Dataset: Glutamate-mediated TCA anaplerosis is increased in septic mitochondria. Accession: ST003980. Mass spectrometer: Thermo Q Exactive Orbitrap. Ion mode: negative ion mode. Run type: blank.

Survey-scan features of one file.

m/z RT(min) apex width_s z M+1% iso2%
442.319 24.07 2.1e5 8 1 29 -
343.233 24.08 1.5e5 8 - - -
314.234 24.08 1.2e5 7 - - -
211.129 24.09 2.7e5 12 - - -
111.082 24.09 2.5e5 69 - - -
211.140 24.10 2.9e5 10 - - -
238.146 24.10 1.5e5 20 - - -
213.075 24.10 1.2e5 10 - - -
85.030 24.11 2.4e6 16 1 5 -
99.045 24.11 2.5e5 18 - - -
241.157 24.11 2.3e5 6 - - -
185.119 24.15 6.6e5 12 - - -
230.987 24.15 4.0e5 5 - - -
211.140 24.15 1.6e5 3 - - -
256.156 24.18 1.8e5 9 - - -
159.106 24.18 1.2e5 8 - - -
215.129 24.20 8.1e5 8 1 14 -
276.128 24.20 2.8e5 7 - - -
182.155 24.20 1.7e5 11 - - -
253.157 24.22 1.3e5 8 - - -
196.098 24.23 2.0e6 7 1 12 -
499.413 24.26 4.8e5 17 - - -
566.456 24.26 1.3e5 13 - - -
243.172 24.26 1.1e6 12 1 13 -
200.166 24.27 4.9e5 9 1 11 -
377.277 24.27 3.0e5 19 - - -
168.140 24.27 1.7e5 10 - - -
282.949 24.27 1.7e5 58 - - -
353.282 24.29 8.6e5 9 1 24 -
385.308 24.29 2.1e5 16 - - -
455.314 24.29 1.4e5 9 - - -
266.177 24.30 2.0e6 8 1 17 -
375.280 24.30 8.2e5 17 1 24 -
264.138 24.30 3.6e5 10 - - -
500.417 24.30 1.6e5 15 - - -
231.115 24.31 3.7e5 7 1 13 -
282.172 24.31 3.0e5 9 1 17 -
443.351 24.31 2.5e5 14 - - -
200.946 24.31 2.4e5 59 - - -
204.104 24.31 2.3e5 8 - - -
274.167 24.31 2.0e5 11 - - -
249.125 24.33 4.0e5 6 - - -
319.217 24.33 1.9e5 12 - - -
388.272 24.33 1.8e5 10 - - -
283.240 24.34 7.2e5 11 1 18 -
339.266 24.34 1.6e5 7 - - -
261.135 24.34 1.3e5 8 - - -
343.261 24.35 2.1e6 12 1 20 -
212.166 24.36 9.4e5 10 1 15 -
185.044 24.37 8.5e5 168 - - -
356.264 24.37 2.0e5 11 - - -
221.083 24.37 1.8e5 12 - - -
333.219 24.37 1.4e5 9 - - -
295.240 24.38 2.5e5 12 1 23 -
227.130 24.40 1.0e6 8 1 14 -
215.129 24.40 9.3e5 8 1 14 -
140.108 24.40 3.8e5 34 - - -
237.112 24.40 3.0e5 6 - - -
355.261 24.41 1.0e6 12 - - -
214.146 24.41 2.7e5 18 - - -
300.255 24.43 2.9e6 9 1 19 -
427.020 24.43 2.1e5 108 - - -
469.031 24.44 2.1e5 110 - - -
245.140 24.44 1.5e5 19 - - -
99.007 24.44 1.3e5 60 - - -
359.256 24.44 1.2e5 19 - - -
169.049 24.45 6.1e5 159 - - -
358.261 24.45 5.7e5 8 1 18 -
222.114 24.46 1.5e5 20 - - -
300.183 24.47 1.3e5 8 - - -
223.021 24.49 2.8e6 174 - - -
373.272 24.49 1.9e5 11 1 28 -
251.052 24.49 1.4e5 44 - - -
216.161 24.50 1.9e6 13 1 13 -
387.027 24.50 8.2e5 171 - - -
246.982 24.50 1.9e5 56 - - -
303.006 24.51 1.8e5 56 - - -
230.177 24.52 5.6e5 20 1 12 -
209.005 24.52 1.9e5 104 - - -
182.155 24.52 1.6e5 10 - - -
213.114 24.53 1.2e5 19 - - -
181.010 24.56 2.7e5 76 - - -
217.145 24.57 7.8e5 8 1 11 -
284.251 24.59 2.1e5 6 - - -
207.151 24.60 4.5e5 12 - - -
206.119 24.60 3.4e5 11 - - -
292.193 24.60 2.2e5 34 - - -
326.271 24.60 1.4e5 7 - - -
170.155 24.60 1.1e6 9 1 11 -
198.150 24.60 2.2e5 9 - - -
220.099 24.60 1.7e5 11 - - -
406.147 24.60 1.6e5 9 - - -
227.072 24.60 1.4e5 9 - - -
243.144 24.61 2.1e6 8 1 5 -
324.144 24.61 9.0e5 8 1 14 -
284.252 24.61 4.2e5 8 - - -
114.093 24.61 2.1e5 20 - - -
241.165 24.61 1.9e5 8 - - -
258.172 24.61 1.8e5 12 - - -
448.267 24.62 8.8e5 8 - - -
129.092 24.62 5.9e5 9 1 9 -
352.248 24.62 2.1e5 8 - - -
500.433 24.62 1.3e5 8 - - -
208.135 24.63 9.2e5 10 1 15 -
569.528 24.63 3.9e5 6 1 36 -
285.257 24.63 2.3e5 6 - - -
530.270 24.63 1.8e5 9 - - -
240.161 24.64 1.3e6 8 - - -
513.429 24.64 3.4e5 8 1 33 -
241.145 24.64 3.1e5 21 1 18 -
446.387 24.64 2.9e5 9 1 33 -
591.510 24.64 2.2e5 6 - - -
328.177 24.64 2.1e5 9 - - -
466.353 24.64 2.0e5 9 1 32 -
443.387 24.64 1.8e5 8 - - -
624.570 24.64 1.8e5 9 - - -
380.248 24.64 1.3e5 9 - - -
494.335 24.65 5.5e5 8 1 22 -
144.103 24.65 5.0e5 16 - - -
224.166 24.66 2.3e5 16 - - -
449.271 24.66 2.0e5 8 - - -
311.082 24.67 1.8e5 8 - - -
284.271 24.67 1.5e5 8 - - -
297.219 24.68 4.4e5 8 1 18 -
300.219 24.68 2.0e5 8 - - -
499.450 24.68 1.3e5 8 - - -
241.157 24.69 4.6e5 8 1 14 -
223.096 24.70 7.4e5 8 1 13 -
213.075 24.70 1.2e5 12 - - -
300.255 24.71 2.9e6 9 1 17 -
169.124 24.71 3.9e5 10 - - -
238.109 24.71 1.8e5 9 - - -
382.259 24.71 1.7e5 9 - - -
353.282 24.72 1.1e6 9 1 20 -
250.159 24.72 1.5e5 9 - - -
187.109 24.72 1.4e5 51 - - -
274.203 24.73 1.3e6 9 1 16 -
428.315 24.73 2.6e5 9 - - -
305.099 24.73 1.3e5 9 - - -
142.124 24.74 1.4e6 10 1 8 -
244.156 24.74 4.8e5 19 - - -
155.119 24.74 2.4e5 14 - - -
283.105 24.74 1.3e5 51 - - -
223.146 24.75 5.1e5 7 1 16 -
141.092 24.76 2.0e6 13 1 9 -
116.973 24.77 1.3e5 16 - - -
373.012 24.77 1.2e5 103 - - -
269.089 24.78 1.2e6 108 - - -
209.068 24.79 1.0e6 81 - - -
141.020 24.80 1.6e5 10 - - -
345.016 24.81 6.2e5 105 - - -
298.203 24.81 5.2e5 7 1 16 -
223.083 24.81 2.6e5 63 - - -
228.161 24.82 1.0e6 7 1 12 -
263.013 24.82 5.0e5 102 - - -
315.230 24.82 2.1e5 9 - - -
183.139 24.82 1.4e5 8 - - -
157.012 24.82 1.3e5 67 - - -
277.029 24.83 1.6e5 41 - - -
185.130 24.84 5.8e5 8 1 13 -
297.183 24.84 1.5e5 10 - - -
351.266 24.84 1.3e5 8 - - -
73.030 24.85 1.5e6 2 - - -
173.119 24.86 2.7e5 6 - - -
229.156 24.86 2.4e5 8 - - -
227.143 24.88 3.6e5 2 - - -
490.241 24.88 2.8e5 12 - - -
533.395 24.88 1.4e5 16 - - -
376.136 24.89 3.3e5 12 - - -
430.145 24.89 2.3e5 18 - - -
639.286 24.89 2.2e5 9 1 37 -
338.159 24.89 1.5e5 11 - - -
412.134 24.89 1.3e5 16 - - -
408.238 24.90 1.3e6 10 1 22 -
155.033 24.90 8.3e5 11 - - -
346.095 24.90 4.2e5 9 - - -
657.371 24.90 2.0e5 5 - - -
822.408 24.90 1.7e5 6 - - -
557.284 24.91 2.3e6 7 1 30 5
294.133 24.91 9.8e5 12 - - -
386.256 24.91 3.2e5 8 1 23 -
264.161 24.91 2.5e5 6 - - -
497.262 24.91 2.3e5 6 - - -
806.414 24.91 2.2e5 7 1 50 -
455.314 24.91 1.7e5 9 - - -
509.361 24.91 1.4e5 5 - - -
394.222 24.91 1.3e5 13 - - -
171.122 24.91 1.7e6 9 - - -
182.155 24.91 1.6e6 8 1 12 -
973.540 24.91 1.3e6 6 1 64 19
126.129 24.91 8.1e5 5 1 10 -
311.123 24.91 7.0e5 8 1 17 -
227.143 24.91 5.0e5 6 1 14 -
493.330 24.91 2.1e5 6 - - -
388.272 24.91 1.9e5 7 - - -
595.230 24.91 1.9e5 8 - - -
510.393 24.91 1.8e5 7 - - -
353.178 24.91 1.8e5 8 - - -
80.493 24.91 1.6e5 6 - - -
280.154 24.91 1.6e5 8 - - -
443.314 24.91 1.5e5 7 - - -
533.239 24.91 1.2e5 5 - - -
266.177 24.92 7.0e5 13 1 23 -
284.104 24.92 6.4e5 8 1 16 36
566.455 24.92 5.3e5 10 1 33 -
262.122 24.92 3.6e5 6 - - -
573.278 24.92 3.0e5 7 - - -
324.144 24.92 2.8e5 6 - - -
601.309 24.92 1.3e5 5 - - -
264.119 24.92 1.3e5 8 - - -
226.140 24.93 8.6e5 6 - - -
322.164 24.93 5.4e5 9 1 21 -
226.138 24.93 3.6e5 7 - - -
310.156 24.93 2.4e5 6 - - -
226.155 24.93 1.4e5 7 - - -
655.280 24.93 1.3e5 9 - - -
436.221 24.94 1.1e6 9 1 17 8
352.175 24.94 8.1e5 9 - - -
210.142 24.94 7.4e5 9 - - -
489.296 24.94 2.2e5 6 - - -
434.179 24.94 1.6e5 16 - - -
356.107 24.94 1.5e5 15 - - -
381.240 24.95 2.2e5 6 - - -
295.136 24.95 1.7e5 9 - - -
597.276 24.95 1.4e5 9 - - -
467.314 24.95 1.3e5 6 - - -
437.303 24.96 1.6e6 7 1 24 -
124.041 24.96 8.9e5 4 - - -
472.156 24.96 5.9e5 16 1 24 -
248.127 24.96 1.3e5 7 - - -
213.160 24.96 1.2e5 9 - - -
152.072 24.97 4.9e5 11 - - -
459.285 24.97 1.6e5 7 - - -
258.172 24.98 4.1e5 7 1 15 -
274.104 24.98 3.8e5 14 - - -
166.088 24.98 2.8e5 10 - - -
139.064 24.98 1.7e5 7 - - -
336.180 24.98 1.6e5 10 - - -
192.140 24.98 1.4e5 21 - - -
199.134 24.99 1.5e6 4 - - -
211.148 24.99 1.4e6 9 1 12 14
437.224 24.99 1.4e5 4 - - -
270.089 24.99 1.4e5 6 - - -
292.154 25.01 1.8e6 9 1 15 -
200.130 25.01 6.3e5 7 1 11 -
246.127 25.01 3.9e5 9 - - -
209.266 25.01 3.3e5 3 - - -
211.041 25.01 3.2e5 6 - - -
248.124 25.01 1.4e5 10 - - -
210.156 25.02 2.6e6 6 - - -
210.157 25.02 9.3e5 7 - - -
282.172 25.02 8.1e5 13 1 26 -
210.141 25.02 3.7e5 3 - - -
138.056 25.02 1.8e5 9 - - -
161.036 25.02 1.3e5 6 - - -
330.131 25.03 2.1e5 16 - - -
199.135 25.04 1.9e6 3 1 12 -
244.156 25.04 6.5e5 9 1 19 -
301.178 25.04 2.2e5 8 - - -
119.035 25.04 1.4e5 4 - - -
468.310 25.04 1.3e5 6 - - -
211.042 25.05 2.0e5 6 - - -
210.182 25.05 1.2e5 9 - - -
139.077 25.06 2.4e6 45 - - -
127.015 25.06 1.5e6 304 - - -
281.138 25.06 1.4e5 11 - - -
228.071 25.06 1.2e5 291 - - -
223.096 25.07 2.1e5 10 - - -
366.264 25.09 4.2e5 22 - - -
213.075 25.10 1.4e5 14 - - -
143.021 25.12 2.5e5 216 - - -
469.031 25.12 2.1e5 135 - - -
305.024 25.13 1.8e6 185 - - -
227.091 25.15 4.0e5 184 - - -
405.113 25.16 1.5e5 69 - - -
347.235 25.17 1.4e6 7 - - -
574.388 25.17 2.0e5 7 1 41 -
280.984 25.17 1.8e5 6 - - -
201.150 25.17 1.3e5 10 - - -
314.198 25.18 2.2e5 15 - - -
242.110 25.20 3.1e5 184 - - -
185.119 25.20 2.3e5 17 - - -
507.346 25.20 1.2e5 5 - - -
348.238 25.21 2.8e5 7 - - -
212.130 25.21 2.6e5 33 - - -
318.100 25.21 2.1e5 7 - - -
312.183 25.22 5.8e5 8 1 19 -
328.177 25.22 2.0e5 7 - - -
203.129 25.22 2.0e5 19 - - -
326.159 25.24 1.2e5 4 - - -
99.009 25.25 2.2e5 140 - - -
267.209 25.25 2.1e5 8 - - -
142.124 25.26 1.2e6 8 1 10 -
89.025 25.26 9.6e5 244 - - -
200.166 25.27 9.6e5 8 1 11 -
353.282 25.28 1.1e6 8 1 22 -
210.146 25.30 3.5e5 15 - - -
323.110 25.31 5.6e5 37 - - -
291.008 25.31 1.6e5 146 - - -
499.413 25.31 1.3e5 17 - - -
285.133 25.33 1.4e5 39 - - -
184.135 25.33 1.3e5 10 - - -
326.198 25.35 1.3e5 9 - - -
324.180 25.36 3.9e5 7 - - -
264.159 25.36 3.7e5 6 1 14 -
225.161 25.36 1.9e5 10 - - -
325.214 25.36 1.5e5 9 - - -
227.130 25.38 4.8e5 9 - - -
237.162 25.38 2.8e5 10 - - -
284.188 25.38 2.3e5 9 - - -
229.145 25.39 3.1e6 6 1 14 -
241.106 25.39 2.8e6 216 - - -
343.261 25.39 7.5e5 9 1 20 -
267.047 25.39 1.8e5 34 - - -
187.134 25.39 1.3e5 10 - - -
344.209 25.39 1.2e5 16 - - -
283.240 25.40 3.2e5 9 1 19 -
325.175 25.40 2.8e5 6 - - -
311.148 25.40 2.8e5 7 - - -
306.027 25.41 1.6e5 162 - - -
302.177 25.41 1.4e5 7 - - -
243.172 25.43 2.7e6 7 1 13 -
213.075 25.43 1.4e5 19 - - -
211.156 25.44 1.7e5 10 - - -
393.202 25.44 1.5e5 9 - - -
241.193 25.44 1.3e5 12 - - -
150.002 25.44 1.1e6 7 1 7 -
252.017 25.44 5.9e5 7 - - -
296.188 25.44 4.3e5 31 - - -
138.093 25.44 3.3e5 9 - - -
254.177 25.44 2.0e5 10 - - -
279.209 25.44 1.4e5 13 - - -
165.979 25.46 1.1e6 7 1 8 10
373.272 25.46 4.4e5 8 1 21 -
334.020 25.46 3.3e5 7 - - -
140.108 25.47 6.6e5 11 - - -
268.193 25.47 6.4e5 9 1 19 -
380.206 25.47 2.3e5 6 - - -
236.079 25.47 1.4e5 9 - - -
210.155 25.48 3.0e5 8 - - -
313.214 25.48 1.9e5 14 - - -
293.138 25.49 3.8e5 8 - - -
309.180 25.49 3.1e5 26 - - -
373.012 25.50 1.2e5 142 - - -
318.100 25.51 1.4e5 6 - - -
231.161 25.52 1.5e6 6 1 12 -
173.119 25.53 1.3e6 8 1 9 -
280.193 25.53 7.1e5 12 - - -
233.117 25.53 6.5e5 8 1 13 -
215.129 25.53 3.4e5 35 - - -
250.182 25.53 1.4e5 8 - - -
315.120 25.53 1.4e5 8 - - -
213.150 25.54 3.4e5 9 - - -
100.077 25.55 1.6e5 8 - - -
281.196 25.56 1.3e5 12 - - -
158.119 25.57 1.4e6 12 - - -
184.171 25.57 2.2e5 9 - - -
347.235 25.58 2.1e6 8 1 21 3
310.164 25.58 4.5e5 8 1 17 -
407.256 25.59 1.4e5 9 - - -
251.127 25.60 1.8e5 7 - - -
229.164 25.61 8.0e5 8 - - -
239.141 25.61 7.0e5 7 1 13 -
268.156 25.61 1.9e5 8 - - -
209.096 25.62 3.5e5 8 - - -
159.122 25.62 1.2e5 12 - - -
258.172 25.64 2.3e5 6 - - -
153.092 25.64 1.5e5 10 - - -
422.254 25.64 1.5e5 8 - - -
311.235 25.64 1.4e5 11 - - -
228.180 25.65 5.0e5 18 - - -
209.155 25.65 3.2e5 7 - - -
312.219 25.65 1.6e5 8 - - -
253.145 25.66 5.6e5 6 1 15 -
225.150 25.66 2.0e5 8 - - -
283.240 25.67 7.7e5 9 1 20 -
256.156 25.67 4.9e5 7 1 15 -
415.319 25.67 3.1e5 9 - - -
223.096 25.69 1.5e6 8 - - -
330.230 25.69 4.2e5 9 1 18 -
199.146 25.69 1.5e5 12 - - -
351.266 25.69 1.3e5 11 - - -
305.099 25.70 3.1e5 8 - - -
294.245 25.70 2.1e5 8 - - -
210.146 25.71 1.8e5 9 - - -
214.182 25.72 3.1e6 323 - - -
224.099 25.72 1.6e5 8 - - -
359.292 25.73 2.1e5 15 - - -
328.214 25.73 1.5e5 11 - - -
143.035 25.73 1.5e5 8 - - -
367.298 25.74 1.1e6 10 1 23 -
299.271 25.74 4.4e5 15 1 19 -
166.088 25.74 3.7e5 8 - - -
268.229 25.74 3.1e5 7 1 21 -
455.314 25.74 2.4e5 7 1 29 -
297.256 25.74 2.3e5 8 - - -
221.167 25.74 1.4e5 8 - - -
239.177 25.75 2.5e6 7 1 14 -
183.139 25.75 7.0e5 10 1 15 -
165.129 25.75 3.1e5 9 - - -
